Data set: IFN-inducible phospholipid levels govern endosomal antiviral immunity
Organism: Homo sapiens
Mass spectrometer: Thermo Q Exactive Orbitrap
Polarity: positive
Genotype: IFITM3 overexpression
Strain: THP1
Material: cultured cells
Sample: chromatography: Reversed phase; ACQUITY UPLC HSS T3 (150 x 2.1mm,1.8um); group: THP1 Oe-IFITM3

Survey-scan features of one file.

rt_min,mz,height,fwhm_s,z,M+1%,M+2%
11.00,916.603,1.2e4,10,-,-,-
11.02,786.637,1.2e5,7,1,44,-
11.02,870.693,1.0e5,19,1,59,-
11.02,829.718,7.6e4,12,1,56,23
11.02,808.618,2.5e4,7,-,-,-
11.02,155.175,1.8e4,4,-,-,-
11.02,141.157,1.6e4,4,-,-,-
11.02,185.201,1.2e4,5,-,-,-
11.05,132.133,2.3e4,42,-,-,-
11.05,879.702,1.7e4,15,-,-,-
11.06,642.603,2.4e5,4,1,46,11
11.06,607.566,1.3e5,5,1,46,-
11.06,647.558,8.3e4,4,1,43,-
11.06,341.305,7.0e4,5,-,-,-
11.06,712.681,4.2e4,5,1,47,-
11.06,169.163,3.1e4,47,-,-,-
11.06,235.233,2.4e4,8,-,-,-
11.06,638.645,1.6e4,3,-,-,-
11.06,227.206,1.3e4,9,-,-,-
11.08,668.618,1.1e5,5,1,46,-
11.08,313.273,7.9e4,5,-,-,-
11.08,739.634,6.9e4,6,1,60,-
11.08,694.634,4.7e4,4,1,43,-
11.08,670.631,4.1e4,3,-,-,-
11.08,670.598,3.3e4,7,1,54,-
11.08,896.708,3.1e4,23,-,-,-
11.08,703.564,3.1e4,3,-,-,-
11.08,788.650,2.7e4,10,-,-,-
11.08,862.749,2.4e4,14,-,-,-
11.08,295.227,1.4e4,5,-,-,-
11.08,767.535,1.3e4,19,-,-,-
11.08,150.128,1.3e4,19,-,-,-
11.09,672.626,2.9e5,5,1,47,-
11.09,583.566,1.8e5,4,1,47,-
11.09,565.555,1.4e5,4,1,37,-
11.09,846.292,1.1e5,3,1,78,63
11.09,830.662,8.7e4,7,1,60,17
11.09,605.548,7.6e4,4,1,45,-
11.09,751.765,5.4e4,3,-,-,-
11.09,339.289,4.7e4,5,-,-,-
11.09,676.660,4.4e4,7,1,53,-
11.09,826.712,3.2e4,5,1,65,-
11.09,682.670,2.3e4,6,-,-,-
11.09,216.179,2.0e4,163,-,-,-
11.09,920.709,1.7e4,17,-,-,-
11.09,199.208,1.7e4,89,-,-,-
11.09,129.130,1.5e4,114,-,-,-
11.09,155.134,1.4e4,16,-,-,-
11.09,278.289,1.3e4,12,-,-,-
11.09,249.240,1.3e4,10,-,-,-
11.09,636.593,1.2e4,7,-,-,-
11.11,609.581,1.0e5,4,1,48,-
11.11,591.571,6.2e4,4,1,39,-
11.11,854.698,4.3e4,23,-,-,-
11.11,631.563,4.1e4,4,-,-,-
11.11,864.763,1.9e4,18,-,-,-
11.12,732.616,1.5e5,3,1,46,-
11.12,572.525,6.1e4,9,1,36,-
11.12,600.592,2.7e4,4,-,-,-
11.12,155.208,2.3e4,72,-,-,-
11.12,591.429,2.1e4,180,-,-,-
11.12,141.185,2.0e4,117,-,-,-
11.14,786.699,2.0e5,4,1,47,14
11.14,626.608,4.4e4,5,-,-,-
11.14,856.635,2.9e4,63,-,-,-
11.14,169.164,2.8e4,5,-,-,-
11.14,750.556,1.9e4,24,-,-,-
11.15,721.577,8.6e4,4,1,51,-
11.15,725.639,8.5e4,5,1,52,-
11.15,689.569,6.7e4,4,1,44,-
11.15,467.409,3.0e4,4,-,-,-
11.15,439.378,2.2e4,6,-,-,-
11.15,912.764,1.6e4,3,-,-,-
11.15,264.157,1.6e4,16,-,-,-
11.15,944.741,1.5e4,5,-,-,-
11.17,155.161,7.0e4,149,-,-,-
11.17,653.663,5.2e4,4,-,-,-
11.17,127.128,2.9e4,31,-,-,-
11.17,840.626,2.3e4,37,-,-,-
11.17,202.974,2.3e4,58,-,-,-
11.17,840.729,2.0e4,4,-,-,-
11.17,664.457,1.7e4,50,-,-,-
11.17,200.201,1.3e4,144,-,-,-
11.17,903.778,1.3e4,6,-,-,-
11.18,710.629,1.3e5,5,1,46,-
11.18,779.661,1.1e5,55,-,-,-
11.18,664.659,4.5e4,5,-,-,-
11.18,696.685,3.8e4,7,1,43,-
11.18,285.225,2.9e4,166,-,-,-
11.18,855.702,2.8e4,21,-,-,-
11.18,888.765,2.7e4,14,1,72,-
11.18,221.979,2.3e4,58,-,-,-
11.18,141.092,2.2e4,36,-,-,-
11.18,715.588,2.0e4,7,-,-,-
11.18,646.649,1.7e4,4,-,-,-
11.18,929.790,1.5e4,7,-,-,-
11.18,203.034,1.4e4,19,-,-,-
11.18,863.750,1.3e4,9,-,-,-
11.18,227.001,1.1e4,7,-,-,-
11.18,227.201,1.1e4,9,-,-,-
